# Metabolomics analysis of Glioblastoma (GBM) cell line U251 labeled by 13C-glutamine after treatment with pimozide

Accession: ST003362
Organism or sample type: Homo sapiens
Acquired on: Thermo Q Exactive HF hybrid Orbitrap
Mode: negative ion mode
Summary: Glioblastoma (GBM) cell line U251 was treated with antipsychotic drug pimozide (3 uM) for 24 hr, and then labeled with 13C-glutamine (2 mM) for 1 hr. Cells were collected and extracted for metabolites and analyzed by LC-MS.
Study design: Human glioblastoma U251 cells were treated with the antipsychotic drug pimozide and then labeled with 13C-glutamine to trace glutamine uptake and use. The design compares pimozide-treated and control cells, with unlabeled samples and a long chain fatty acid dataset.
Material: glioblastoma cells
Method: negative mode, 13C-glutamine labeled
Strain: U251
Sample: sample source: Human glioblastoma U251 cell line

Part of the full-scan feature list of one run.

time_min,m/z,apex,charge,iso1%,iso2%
22.13,546.818,2.0e5,-,-,-
22.13,261.916,1.7e5,-,-,-
22.13,146.046,1.7e5,-,-,-
22.13,612.810,1.5e5,-,-,-
22.13,226.966,1.2e5,-,-,-
22.13,468.866,1.2e5,-,-,-
22.13,129.936,1.1e6,-,-,-
22.13,148.939,9.0e5,-,-,-
22.13,102.934,8.7e5,-,-,-
22.13,274.932,6.5e5,-,-,-
22.13,476.834,4.5e5,-,-,-
22.13,257.918,4.0e5,-,-,-
22.13,196.922,3.4e5,-,-,-
22.13,150.935,3.4e5,-,-,-
22.13,174.926,3.4e5,-,-,-
22.13,478.831,3.3e5,-,-,-
22.13,104.929,3.3e5,-,-,-
22.13,100.926,3.1e5,-,-,-
22.13,158.979,2.5e5,-,-,-
22.13,245.947,2.2e5,-,-,-
22.13,490.848,1.7e5,-,-,-
22.13,480.825,1.6e5,-,-,-
22.13,492.846,1.6e5,-,-,-
22.13,145.931,1.6e5,-,-,-
22.13,242.943,1.5e5,-,-,-
22.13,171.932,1.4e5,-,-,-
22.13,558.837,1.4e5,-,-,-
22.13,116.949,1.3e5,-,-,-
22.13,162.955,1.3e5,-,-,-
22.13,214.911,1.3e5,-,-,-
22.13,97.931,1.2e5,-,-,-
22.13,143.924,1.1e6,-,-,-
22.13,189.930,1.1e6,-,-,-
22.13,206.944,8.8e5,-,-,-
22.13,90.933,5.4e5,-,-,-
22.13,408.847,5.2e5,-,-,-
22.13,160.939,5.1e5,-,-,-
22.13,410.842,4.2e5,-,-,-
22.13,344.851,3.8e5,-,-,-
22.13,208.940,3.7e5,-,-,-
22.13,145.919,3.6e5,-,-,-
22.13,354.875,3.1e5,-,-,-
22.13,101.941,2.6e5,-,-,-
22.13,356.870,2.6e5,-,-,-
22.13,191.924,2.3e5,-,-,-
22.13,186.932,2.1e5,-,-,-
22.13,162.935,2.0e5,-,-,-
22.13,422.862,2.0e5,-,-,-
22.13,323.872,1.9e5,-,-,-
22.13,115.929,1.8e5,-,-,-
22.13,89.926,1.7e5,-,-,-
22.13,424.857,1.6e5,-,-,-
22.13,339.856,1.5e5,-,-,-
22.13,220.989,1.5e5,-,-,-
22.13,150.916,1.5e5,-,-,-
22.13,203.946,1.4e5,-,-,-
22.13,419.856,1.3e5,-,-,-
22.13,412.837,1.2e5,-,-,-
22.13,174.956,7.5e5,-,-,-
22.13,118.924,4.7e5,1,12,-
22.13,230.956,4.0e5,-,-,-
22.13,256.955,3.0e5,-,-,-
22.13,332.827,2.7e5,-,-,-
22.13,145.942,2.6e5,-,-,-
22.13,337.861,2.2e5,-,-,-
22.13,338.859,1.8e5,-,-,-
22.13,351.867,1.1e5,-,-,-
22.14,163.897,8.6e5,-,-,-
22.14,119.908,7.2e5,-,-,-
22.14,250.887,3.2e5,-,-,-
22.14,165.895,2.9e5,-,-,-
22.14,330.830,2.6e5,-,-,-
22.14,121.905,2.4e5,-,-,-
22.14,252.884,2.0e5,-,-,-
22.14,128.975,1.8e5,-,-,-
22.14,204.956,1.6e5,-,-,-
22.14,128.878,1.5e5,-,-,-
22.14,334.823,1.4e5,-,-,-
22.14,138.911,1.1e5,-,-,-
22.14,136.895,1.0e6,1,13,64
22.14,182.900,5.1e5,-,-,-
22.14,170.871,3.5e5,-,-,-
22.14,184.896,3.3e5,-,-,-
22.14,126.881,3.0e5,-,-,-
22.14,170.833,2.9e5,-,-,-
22.14,172.868,2.3e5,1,10,-
22.14,140.887,2.0e5,-,-,-
22.14,172.831,2.0e5,-,-,-
22.14,168.837,1.9e5,-,-,-
22.14,108.900,1.2e5,-,-,-
22.14,124.895,1.2e5,-,-,-
22.14,155.866,3.9e5,-,-,-
22.14,128.882,2.1e5,-,-,-
22.14,167.837,1.1e6,-,-,-
22.14,171.832,8.1e5,-,-,-
22.14,153.869,5.9e5,-,-,-
22.14,130.878,2.2e5,-,-,-
22.14,174.867,1.7e5,-,-,-
22.14,134.903,1.2e5,-,-,-
22.14,120.911,1.1e5,-,-,-
22.15,166.835,3.3e5,-,-,-
22.15,163.840,1.7e5,-,-,-
22.15,161.842,1.6e5,-,-,-
22.15,256.822,2.2e5,-,-,-
22.15,123.878,1.7e5,-,-,-
22.15,92.928,7.1e5,-,-,-
22.15,161.850,6.0e5,-,-,-
22.15,94.925,5.1e5,-,-,-
22.15,198.808,5.0e5,-,-,-
22.15,221.903,2.6e5,1,10,42
22.15,258.819,2.2e5,-,-,-
22.15,261.812,2.0e5,-,-,-
22.15,346.056,1.6e5,-,-,-
22.15,193.816,1.1e6,-,-,-
22.15,203.844,6.5e5,-,-,-
22.15,183.835,5.3e5,-,-,-
22.15,196.811,4.2e5,-,-,-
22.15,211.831,3.6e5,-,-,-
22.15,177.845,3.2e5,-,-,-
22.15,165.844,1.8e5,-,-,-
22.16,163.847,5.5e5,-,-,-
22.16,253.827,1.9e5,-,-,-
22.16,203.799,1.8e5,-,-,-
22.17,158.847,3.5e5,-,-,-
22.18,187.861,2.3e5,-,-,-
22.18,189.859,1.6e5,-,-,-
22.18,129.867,2.4e5,-,-,-
22.18,269.844,1.2e5,-,-,-
22.19,155.866,6.8e5,-,-,-
22.19,147.927,1.3e5,-,-,-
22.19,154.869,1.1e5,-,-,-
22.19,153.869,1.1e6,-,-,-
22.19,163.897,1.0e6,-,-,-
22.19,119.908,8.9e5,-,-,-
22.19,173.926,7.7e5,1,11,-
22.19,165.895,3.8e5,-,-,-
22.19,121.905,2.9e5,-,-,-
22.19,129.936,2.9e5,-,-,-
22.19,113.926,1.9e5,-,-,-
22.19,83.931,1.3e5,-,-,-
22.19,164.897,1.1e5,-,-,-
22.19,172.843,1.1e5,-,-,-
22.19,135.895,1.8e5,-,-,-
22.20,142.929,3.3e5,-,-,-
22.20,97.931,2.1e5,-,-,-
22.20,179.892,1.6e5,-,-,-
22.20,101.934,1.1e6,1,4,-
22.20,145.924,7.1e5,-,-,-
22.20,114.934,5.3e5,-,-,-
22.20,189.921,3.8e5,-,-,-
22.20,157.863,1.6e5,-,-,-
22.20,174.840,1.2e5,-,-,-
22.20,98.939,4.9e5,-,-,-
22.20,101.924,1.4e5,-,-,-
22.20,290.853,1.2e5,-,-,-
22.20,150.890,1.1e5,-,-,-
22.21,101.941,4.5e5,-,-,-
22.21,216.854,1.8e5,-,-,-
22.21,161.914,1.5e5,-,-,-
22.21,145.931,2.0e5,-,-,-
22.21,146.966,1.6e5,-,-,-
22.21,83.931,1.3e5,-,-,-
22.21,184.916,1.3e5,-,-,-
22.21,139.895,1.2e5,-,-,-
22.21,137.898,3.6e5,-,-,-
22.21,224.827,2.6e5,-,-,-
22.21,222.830,2.9e5,-,-,-
22.21,312.095,1.2e5,-,-,-
22.22,119.924,3.8e5,-,-,-
22.22,129.976,1.4e5,-,-,-
22.23,87.009,1.1e5,-,-,-
22.23,100.961,2.4e5,-,-,-
22.24,216.870,1.4e5,-,-,-
22.26,187.873,4.4e5,-,-,-
22.26,213.873,2.5e5,-,-,-
22.26,267.847,4.6e5,1,10,32
22.26,221.842,3.4e5,-,-,-
22.26,232.859,1.6e5,-,-,-
22.26,144.872,1.5e5,-,-,-
22.26,191.866,6.3e5,-,-,-
22.26,265.850,5.7e5,-,-,-
22.26,219.845,4.4e5,-,-,-
22.26,68.996,2.9e5,-,-,-
22.27,135.971,2.8e5,-,-,-
22.27,227.894,2.7e5,-,-,-
22.28,225.897,8.6e5,-,-,-
22.28,197.902,2.8e5,-,-,-
22.29,239.851,1.3e5,-,-,-
22.29,163.870,1.2e5,-,-,-
22.30,189.858,9.3e5,1,3,18
22.30,141.868,2.9e5,-,-,-
22.30,158.847,2.0e5,-,-,-
22.30,143.865,1.6e5,-,-,-
22.30,229.874,1.6e5,-,-,-
22.31,214.880,2.2e5,-,-,-
22.32,275.879,1.6e5,-,-,-
22.32,138.860,2.3e5,-,-,-
22.33,258.915,2.3e5,-,-,-
22.34,197.890,3.7e5,-,-,-
22.34,199.887,1.2e5,-,-,-
22.36,123.902,1.3e5,-,-,-
22.39,184.900,1.3e5,-,-,-
22.41,345.407,1.7e5,2,22,-
22.42,220.988,1.3e5,-,-,-
22.42,207.919,1.3e5,-,-,-
22.42,172.868,4.7e5,-,-,-
22.42,206.972,1.1e6,-,-,-
22.42,98.907,1.3e5,-,-,-
22.44,337.410,1.3e5,-,-,-
22.44,182.903,1.4e5,-,-,-
22.45,336.858,6.3e5,-,-,-
22.45,308.863,2.3e5,-,-,-
22.45,326.830,2.3e5,-,-,-
22.45,180.900,5.9e5,-,-,-
22.45,204.956,2.6e5,-,-,-
22.45,144.943,2.5e5,-,-,-
22.45,187.929,7.4e5,-,-,-
22.45,188.933,4.8e5,-,-,-
22.48,143.939,3.3e5,-,-,-
22.49,191.931,3.2e5,-,-,-
22.49,240.911,1.2e5,-,-,-
22.50,350.874,1.7e5,-,-,-
22.50,204.944,1.1e6,-,-,-
22.51,116.964,1.4e5,-,-,-
22.51,102.949,9.9e5,-,-,-
22.53,233.930,1.2e5,-,-,-
22.53,160.954,4.0e5,1,3,-
22.54,201.895,1.3e5,-,-,-
22.54,136.910,2.5e5,-,-,-
22.54,307.855,2.4e5,-,-,-
22.55,126.881,7.1e5,-,-,-
22.55,150.983,1.3e5,-,-,-
22.55,199.898,4.6e5,-,-,-
22.55,145.931,1.1e5,-,-,-
22.55,316.801,1.3e5,-,-,-
22.55,209.927,4.3e5,-,-,-
22.56,192.993,1.3e5,-,-,-
22.56,170.871,7.3e5,1,2,-
22.56,152.978,7.3e5,-,-,-
22.56,285.908,1.1e5,-,-,-
22.57,128.878,4.4e5,-,-,-
22.57,249.941,3.8e5,-,-,-
22.62,221.947,1.4e5,-,-,-
22.63,183.927,1.1e5,-,-,-
22.65,220.906,1.3e5,-,-,-
22.66,178.958,2.4e5,-,-,-
22.68,173.899,1.5e5,-,-,-
22.71,172.937,2.9e5,-,-,-
22.77,96.969,3.3e5,-,-,-
22.93,163.870,1.6e5,-,-,-
